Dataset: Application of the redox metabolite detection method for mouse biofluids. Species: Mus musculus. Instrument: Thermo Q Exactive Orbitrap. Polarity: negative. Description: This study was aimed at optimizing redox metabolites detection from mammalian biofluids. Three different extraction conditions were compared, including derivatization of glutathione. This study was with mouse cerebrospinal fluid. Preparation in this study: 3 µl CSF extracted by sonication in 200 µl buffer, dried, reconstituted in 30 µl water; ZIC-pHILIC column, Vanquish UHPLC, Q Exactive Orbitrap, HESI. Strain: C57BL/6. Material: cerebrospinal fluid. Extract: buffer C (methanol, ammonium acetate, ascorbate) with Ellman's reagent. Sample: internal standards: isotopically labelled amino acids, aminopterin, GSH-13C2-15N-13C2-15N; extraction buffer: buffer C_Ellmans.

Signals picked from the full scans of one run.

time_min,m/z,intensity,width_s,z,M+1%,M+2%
4.77,661.139,1.7e5,15,-,-,-
4.77,245.014,1.7e5,7,-,-,-
4.77,78.908,1.6e5,16,-,-,-
4.77,84.334,1.5e5,12,-,-,-
4.77,277.037,1.4e5,6,-,-,-
4.77,264.169,1.1e5,6,-,-,-
4.79,247.018,1.2e5,9,-,-,-
4.80,217.026,7.3e5,18,-,-,-
4.80,813.950,4.0e5,13,-,-,-
4.80,246.025,3.4e5,6,-,-,-
4.80,728.021,2.4e5,7,-,-,-
4.80,234.977,1.9e5,7,-,-,-
4.82,395.008,1.0e6,6,-,-,-
4.82,283.271,4.8e5,16,-,-,-
4.82,228.028,1.4e6,3,-,-,-
4.82,170.025,1.3e6,13,-,-,-
4.82,199.025,1.0e6,7,-,-,-
4.82,319.012,7.4e5,23,-,-,-
4.82,228.009,5.4e5,4,-,-,-
4.82,82.999,2.2e5,13,-,-,-
4.82,293.189,1.6e5,4,-,-,-
4.82,391.045,1.2e5,12,-,-,-
4.84,233.990,6.3e5,3,-,-,-
4.85,138.024,2.7e6,12,-,-,-
4.85,196.985,2.6e6,12,-,-,-
4.85,200.023,2.1e6,15,-,-,-
4.85,232.980,1.9e6,12,-,-,-
4.85,129.023,1.9e6,15,-,-,-
4.85,155.005,1.8e6,13,-,-,-
4.85,154.005,1.5e6,4,-,-,-
4.85,205.993,1.2e6,12,-,-,-
4.85,135.975,8.9e5,22,-,-,-
4.85,126.990,8.9e5,15,-,-,-
4.85,274.006,7.0e5,21,-,-,-
4.85,398.968,6.8e5,6,-,-,-
4.85,396.004,6.0e5,6,-,-,-
4.85,278.003,5.6e5,6,-,-,-
4.85,262.991,3.8e5,6,-,-,-
4.85,258.975,2.9e5,4,-,-,-
4.85,226.015,2.8e5,16,-,-,-
4.85,124.991,2.7e5,13,-,-,-
4.85,123.990,1.7e5,12,-,-,-
4.85,396.016,1.7e5,6,-,-,-
4.85,278.991,1.7e5,7,-,-,-
4.85,286.928,1.6e5,4,-,-,-
4.85,262.985,1.1e5,7,-,-,-
4.86,292.973,2.1e5,6,-,-,-
4.87,394.946,2.0e6,4,-,-,-
4.87,227.011,1.4e6,11,-,-,-
4.87,154.989,1.1e6,12,-,-,-
4.87,382.975,5.5e5,3,-,-,-
4.87,350.018,5.4e5,4,-,-,-
4.87,309.992,5.0e5,2,-,-,-
4.87,233.987,4.8e5,10,-,-,-
4.87,395.024,4.1e5,6,-,-,-
4.87,245.988,4.1e5,7,-,-,-
4.87,308.998,3.8e5,3,-,-,-
4.87,531.958,3.4e5,5,-,-,-
4.87,588.012,2.7e5,4,-,-,-
4.87,159.989,2.6e5,7,-,-,-
4.87,366.002,2.2e5,19,-,-,-
4.87,384.986,1.9e5,11,-,-,-
4.87,343.977,1.6e5,6,-,-,-
4.87,372.967,1.3e5,5,-,-,-
4.89,178.997,1.2e6,10,-,-,-
4.89,111.023,4.8e5,18,-,-,-
4.89,121.033,4.3e5,19,-,-,-
4.89,76.973,3.8e5,62,-,-,-
4.89,85.033,3.5e5,21,-,-,-
4.89,87.011,2.3e5,9,-,-,-
4.89,297.055,2.2e5,6,-,-,-
4.89,110.028,1.7e5,22,-,-,-
4.89,144.034,1.6e5,7,-,-,-
4.89,625.969,1.1e5,7,-,-,-
4.91,269.046,2.1e6,12,-,-,-
4.92,135.034,4.9e5,28,-,-,-
4.92,171.144,3.6e5,25,-,-,-
4.92,165.045,3.4e5,9,-,-,-
4.92,117.023,3.0e5,7,-,-,-
4.92,200.015,3.0e5,6,-,-,-
4.92,164.077,2.6e5,10,-,-,-
4.92,165.024,2.3e5,7,-,-,-
4.92,211.016,2.0e5,7,-,-,-
4.92,271.042,1.6e5,18,-,-,-
4.94,230.014,1.4e6,13,-,-,-
4.94,199.023,1.1e6,7,-,-,-
4.94,727.016,6.5e5,7,1,46,-
4.94,246.025,2.4e5,9,-,-,-
4.94,276.989,2.3e5,5,-,-,-
4.94,229.017,2.1e5,7,-,-,-
4.94,173.011,1.6e5,6,-,-,-
4.94,350.974,1.5e5,6,-,-,-
4.94,237.131,1.4e5,10,-,-,-
4.94,235.177,1.1e5,4,-,-,-
4.97,219.181,1.8e6,9,-,-,-
4.97,759.994,1.6e6,7,1,54,-
4.97,191.025,1.3e6,24,-,-,-
4.97,91.025,9.1e5,15,-,-,-
4.97,587.008,4.6e5,9,-,-,-
4.97,229.965,2.6e5,7,-,-,-
4.97,297.160,1.7e5,4,-,-,-
4.97,365.985,1.1e5,4,-,-,-
4.97,259.969,1.1e5,4,-,-,-
4.99,293.184,1.2e5,7,-,-,-
4.99,395.031,1.1e6,5,-,-,-
4.99,89.027,6.3e5,10,-,-,-
4.99,428.945,4.5e5,3,-,-,-
4.99,233.991,4.4e5,4,-,-,-
4.99,395.953,3.9e5,6,-,-,-
4.99,259.971,3.3e5,6,-,-,-
4.99,103.043,2.7e5,9,-,-,-
4.99,95.983,2.3e5,9,-,-,-
4.99,259.012,1.8e5,3,-,-,-
4.99,241.981,1.6e5,3,-,-,-
4.99,417.962,1.3e5,6,-,-,-
5.02,395.057,2.6e6,3,-,-,-
5.02,258.032,2.5e6,3,1,11,-
5.02,308.999,2.2e6,7,-,-,-
5.02,394.904,1.5e6,4,-,-,-
5.02,257.951,1.4e6,3,-,-,-
5.02,258.041,1.3e6,4,-,-,-
5.02,258.050,1.1e6,3,-,-,-
5.02,307.026,8.3e5,3,-,-,-
5.02,257.943,8.0e5,4,-,-,-
5.02,230.007,7.9e5,6,-,-,-
5.02,258.963,3.2e5,3,-,-,-
5.02,261.015,2.1e5,4,-,-,-
5.02,96.982,1.3e5,7,-,-,-
5.04,307.014,1.2e6,4,-,-,-
5.04,269.055,1.9e6,6,1,20,-
5.04,230.024,9.7e5,3,-,-,-
5.04,261.998,9.2e5,3,-,-,-
5.04,416.973,6.5e5,3,-,-,-
5.04,199.032,6.2e5,4,-,-,-
5.04,274.018,4.8e5,4,-,-,-
5.04,233.995,4.1e5,3,-,-,-
5.04,279.250,2.8e5,3,-,-,-
5.04,241.232,2.3e5,4,-,-,-
5.04,246.033,2.2e5,6,-,-,-
5.04,339.221,1.9e5,3,-,-,-
5.04,263.004,1.9e5,3,-,-,-
5.04,301.030,1.2e5,3,-,-,-
5.06,310.003,2.3e5,6,-,-,-
5.06,278.012,2.1e5,3,-,-,-
5.07,89.028,2.7e6,12,-,-,-
5.07,303.992,2.4e6,4,1,12,-
5.07,138.027,1.7e6,9,-,-,-
5.07,261.008,1.6e6,3,-,-,-
5.07,91.027,1.0e6,6,-,-,-
5.07,156.002,7.7e5,6,-,-,-
5.07,107.997,7.3e5,9,-,-,-
5.07,365.011,7.0e5,6,-,-,-
5.07,126.992,5.9e5,15,-,-,-
5.07,319.022,5.7e5,3,-,-,-
5.07,274.996,3.5e5,5,-,-,-
5.07,135.037,3.5e5,12,-,-,-
5.07,245.996,3.3e5,3,-,-,-
5.07,162.011,2.4e5,9,-,-,-
5.07,112.000,1.7e5,18,-,-,-
5.07,228.992,1.6e5,3,-,-,-
5.07,123.993,1.6e5,7,-,-,-
5.07,588.030,1.3e5,3,-,-,-
5.07,297.171,1.3e5,3,-,-,-
5.09,230.020,1.0e6,14,-,-,-
5.09,245.027,2.3e6,5,1,9,-
5.09,760.011,1.3e6,9,-,-,-
5.09,273.019,1.3e6,9,-,-,-
5.09,199.028,8.2e5,15,-,-,-
5.09,283.281,5.8e5,7,-,-,-
5.09,135.992,3.0e5,22,-,-,-
5.09,111.026,2.4e5,6,-,-,-
5.09,129.099,1.7e5,10,-,-,-
5.09,205.170,1.5e5,7,-,-,-
5.09,372.975,1.1e5,6,-,-,-
5.11,306.987,9.0e5,4,-,-,-
5.11,229.988,2.9e5,4,-,-,-
5.11,228.017,2.7e6,3,-,-,-
5.11,229.025,2.6e6,4,-,-,-
5.11,269.050,1.9e6,3,1,12,-
5.11,228.031,1.9e6,8,-,-,-
5.11,229.992,1.8e6,10,-,-,-
5.11,259.983,1.2e6,5,-,-,-
5.11,230.018,8.5e5,4,-,-,-
5.11,157.129,7.3e5,43,-,-,-
5.11,170.018,2.8e5,12,-,-,-
5.11,277.031,2.5e5,6,-,-,-
5.11,282.266,2.1e5,6,-,-,-
5.11,95.019,1.8e5,13,-,-,-
5.11,84.336,1.2e5,13,-,-,-
5.11,288.930,1.2e5,3,-,-,-
5.11,258.974,1.0e5,4,-,-,-
5.13,255.244,1.6e6,4,1,20,-
5.13,394.955,1.4e6,3,-,-,-
5.14,139.996,1.1e6,6,-,-,-
5.14,200.027,1.1e6,7,1,14,-
5.14,395.042,1.1e6,3,-,-,-
5.14,199.019,8.0e5,7,-,-,-
5.14,171.145,4.2e5,37,-,-,-
5.14,172.029,4.1e5,24,-,-,-
5.14,110.030,2.4e5,19,-,-,-
5.14,232.998,2.3e5,9,-,-,-
5.14,105.023,2.2e5,41,-,-,-
5.14,394.780,1.9e5,6,-,-,-
5.14,278.025,1.6e5,3,-,-,-
5.14,226.018,1.3e5,3,-,-,-
5.16,122.998,2.3e6,6,-,-,-
5.16,219.187,1.8e6,9,-,-,-
5.16,228.034,1.1e6,3,-,-,-
5.16,259.010,1.0e6,3,-,-,-
5.16,275.041,7.1e5,2,-,-,-
5.16,363.032,6.0e5,2,-,-,-
5.16,339.217,3.3e5,5,-,-,-
5.16,103.044,2.9e5,30,-,-,-
5.16,216.989,2.4e5,7,-,-,-
5.16,228.011,2.3e5,11,-,-,-
5.16,101.065,2.1e5,50,-,-,-
5.16,100.991,2.1e5,9,-,-,-
5.16,297.062,1.7e5,6,-,-,-
5.16,201.011,1.6e5,9,-,-,-
5.16,588.028,1.5e5,3,-,-,-
5.16,233.166,1.1e5,6,-,-,-
5.18,275.036,1.6e6,6,-,-,-
5.18,258.039,3.2e5,8,-,-,-
5.18,276.002,2.2e5,9,-,-,-
5.18,365.019,1.7e5,3,-,-,-
5.19,258.008,2.3e6,4,-,-,-
5.19,307.012,1.8e6,7,-,-,-
5.19,259.006,1.2e6,6,-,-,-
5.19,307.018,4.3e5,4,-,-,-
5.19,121.034,3.6e5,38,-,-,-
5.19,165.047,3.5e5,30,-,-,-
5.19,291.989,3.2e5,6,-,-,-
5.19,128.040,2.9e5,41,-,-,-
5.19,166.061,2.6e5,19,-,-,-
5.19,202.002,2.4e5,7,-,-,-
5.19,555.048,1.8e5,7,-,-,-
5.19,226.029,1.2e5,7,-,-,-
5.21,257.976,2.1e6,4,-,-,-
5.21,258.020,1.4e6,6,-,-,-
5.21,258.012,1.0e6,4,-,-,-
5.21,274.994,3.9e5,6,-,-,-
5.21,305.987,2.2e5,6,-,-,-
5.21,308.998,2.3e6,4,-,-,-
5.21,138.997,1.7e6,7,-,-,-
5.21,258.017,1.6e6,5,-,-,-
5.21,135.976,1.0e6,24,-,-,-
5.21,153.002,9.0e5,6,-,-,-
5.21,793.980,9.0e5,7,-,-,-
5.21,306.982,8.8e5,7,-,-,-
5.21,214.002,7.8e5,7,-,-,-
5.21,228.013,6.4e5,6,1,16,-
5.21,229.987,5.5e5,6,-,-,-
5.21,111.013,5.0e5,18,-,-,-
5.21,121.005,4.6e5,6,-,-,-
5.21,396.029,4.2e5,4,-,-,-
5.21,87.889,4.1e5,16,-,-,-
5.21,204.989,3.6e5,7,-,-,-
5.21,124.004,3.5e5,43,-,-,-
5.21,813.962,3.5e5,10,-,-,-
5.21,177.099,3.3e5,27,-,-,-
5.21,352.989,3.2e5,9,-,-,-
5.21,304.993,3.0e5,7,-,-,-
5.21,165.025,2.4e5,37,-,-,-
5.21,168.088,2.4e5,22,-,-,-
5.21,168.991,2.2e5,13,-,-,-
5.21,185.978,2.2e5,13,-,-,-
5.21,262.997,2.0e5,3,-,-,-
5.21,95.984,2.0e5,32,-,-,-
5.21,164.996,1.9e5,16,-,-,-
5.21,87.999,1.6e5,10,-,-,-
5.21,134.013,1.4e5,9,-,-,-
5.21,95.000,1.3e5,6,-,-,-
5.21,124.992,1.3e5,28,-,-,-
5.21,122.030,1.2e5,7,-,-,-
5.24,107.001,5.2e5,7,-,-,-
5.24,319.014,3.8e5,5,-,-,-
5.24,144.036,2.5e5,41,-,-,-
5.24,230.989,2.1e5,14,-,-,-
5.24,555.040,1.9e5,3,-,-,-
5.24,277.984,1.9e5,9,-,-,-
5.24,87.049,1.8e5,24,-,-,-
5.24,305.980,1.7e5,10,-,-,-
5.24,83.000,1.3e5,6,-,-,-
5.24,228.986,1.1e5,6,-,-,-
5.26,258.025,1.4e5,7,-,-,-
5.26,255.241,1.8e6,15,1,17,-
5.26,245.023,1.2e6,12,1,12,-
5.26,269.048,1.2e6,10,1,12,-
5.26,281.258,1.2e6,15,1,17,5
5.26,260.988,1.1e6,18,-,-,-
5.26,812.949,8.9e5,10,-,-,-
5.26,232.981,6.7e5,13,-,-,-
5.26,217.027,3.0e5,15,-,-,-
5.26,135.036,2.1e5,6,-,-,-
5.26,384.987,1.7e5,9,-,-,-
5.26,93.038,1.6e5,28,-,-,-
5.26,288.926,1.2e5,3,-,-,-
5.28,269.257,1.5e5,9,-,-,-
5.29,91.025,1.0e6,7,-,-,-
5.29,325.195,4.8e5,12,-,-,-
5.29,85.033,3.8e5,27,-,-,-
5.29,274.989,2.9e5,8,-,-,-
5.29,241.225,2.6e5,12,-,-,-
5.29,216.002,1.9e5,6,-,-,-
5.29,196.047,1.6e5,13,-,-,-
5.29,661.143,1.4e5,12,-,-,-
5.29,153.993,1.2e5,12,-,-,-
5.29,316.050,1.1e5,5,-,-,-
5.31,261.158,1.1e5,12,-,-,-
5.31,200.024,5.7e5,16,-,-,-
5.31,154.990,3.6e5,13,-,-,-
5.31,220.186,2.7e5,4,-,-,-
5.31,339.211,2.3e5,12,-,-,-
5.31,366.005,1.7e5,12,-,-,-
5.31,185.975,1.4e5,10,-,-,-
5.31,162.007,1.1e5,12,-,-,-
5.33,426.951,2.8e6,3,1,16,13
5.33,350.986,2.4e6,13,1,13,-
5.33,231.997,7.6e5,12,-,-,-
5.33,261.988,7.0e5,12,-,-,-
5.33,594.997,4.1e5,9,-,-,-
5.33,259.978,3.9e5,6,-,-,-
5.33,283.273,3.8e5,13,-,-,-
5.33,275.014,3.0e5,6,1,32,-
5.33,233.989,2.8e5,13,-,-,-
5.33,265.156,2.6e5,14,-,-,-
5.33,229.987,2.4e5,6,-,-,-
5.33,278.004,2.0e5,9,-,-,-
5.33,275.981,1.9e5,9,-,-,-
5.33,295.003,1.9e5,12,-,-,-
5.33,261.982,1.9e5,8,-,-,-
5.33,262.004,1.8e5,10,-,-,-
5.33,593.999,1.3e5,7,-,-,-
5.33,261.492,1.3e5,9,-,-,-
5.33,301.021,1.2e5,9,-,-,-
5.33,458.920,1.1e5,3,-,-,-
5.33,365.986,1.1e5,3,-,-,-
5.33,292.974,1.1e5,8,-,-,-
5.33,232.993,1.0e5,6,-,-,-
5.34,791.970,2.5e6,10,1,72,22
5.34,191.026,2.1e6,13,-,-,-
5.34,276.997,6.2e5,8,-,-,-
5.34,587.011,5.7e5,12,1,29,-
5.34,199.177,5.2e5,18,-,-,-
5.34,311.179,4.0e5,9,1,26,-
5.34,253.226,3.8e5,15,-,-,-
5.34,204.001,2.7e5,22,-,-,-
5.34,304.988,2.1e5,9,-,-,-
5.34,531.959,2.0e5,3,-,-,-
5.34,286.929,1.8e5,14,-,-,-
5.34,391.046,1.8e5,12,-,-,-
5.34,297.056,1.7e5,12,-,-,-
5.34,233.162,1.5e5,9,-,-,-
5.34,245.989,1.4e5,9,-,-,-
5.34,153.994,1.3e5,4,-,-,-
5.34,226.025,1.2e5,3,-,-,-
5.34,275.037,1.1e5,13,-,-,-
5.36,147.035,9.1e5,13,-,-,-
5.36,382.978,3.2e5,14,-,-,-
5.36,170.015,2.2e5,12,-,-,-
5.36,814.947,1.8e5,10,-,-,-
5.36,71.016,1.2e5,15,-,-,-
5.39,129.024,2.7e6,16,-,-,-
5.39,167.011,2.0e5,33,-,-,-
5.41,365.001,9.1e5,12,-,-,-
5.41,182.016,1.6e5,30,-,-,-
5.41,284.277,1.1e5,8,-,-,-
5.43,187.049,1.2e6,6,-,-,-
5.43,258.019,1.9e5,3,-,-,-
5.43,237.133,1.9e5,4,-,-,-
5.43,383.060,1.4e5,9,-,-,-
5.43,293.186,1.3e5,14,-,-,-
5.43,417.964,1.1e5,14,-,-,-
5.43,297.163,1.1e5,4,-,-,-
5.46,259.002,1.6e6,5,-,-,-
5.46,230.001,1.1e6,6,-,-,-
5.46,258.009,9.9e5,3,-,-,-
5.46,257.963,7.9e5,3,-,-,-
5.46,258.024,4.3e5,6,-,-,-
5.46,171.000,3.1e5,16,-,-,-
5.46,121.003,2.9e5,9,-,-,-
5.46,83.017,1.1e5,30,-,-,-
5.46,111.998,1.1e5,7,-,-,-
5.46,222.989,1.1e5,6,-,-,-
5.48,426.947,2.3e6,4,1,15,10
5.48,350.984,2.0e6,3,1,12,10
5.48,275.986,1.5e6,4,-,-,-
5.48,260.999,1.4e6,4,1,14,9
5.48,272.008,1.4e6,4,1,16,45
5.48,273.982,1.3e6,4,1,15,9
5.48,303.981,1.1e6,4,1,13,6
5.48,587.006,7.2e5,3,1,24,10
5.48,276.994,6.7e5,3,-,-,-
5.48,364.005,6.5e5,3,-,-,-
5.48,261.986,5.8e5,4,-,-,-
5.48,242.987,4.3e5,3,-,-,-
5.48,245.021,4.3e5,4,-,-,-
5.48,227.010,3.8e5,3,-,-,-
5.48,325.192,3.5e5,4,-,-,-
5.48,321.993,3.3e5,3,-,-,-
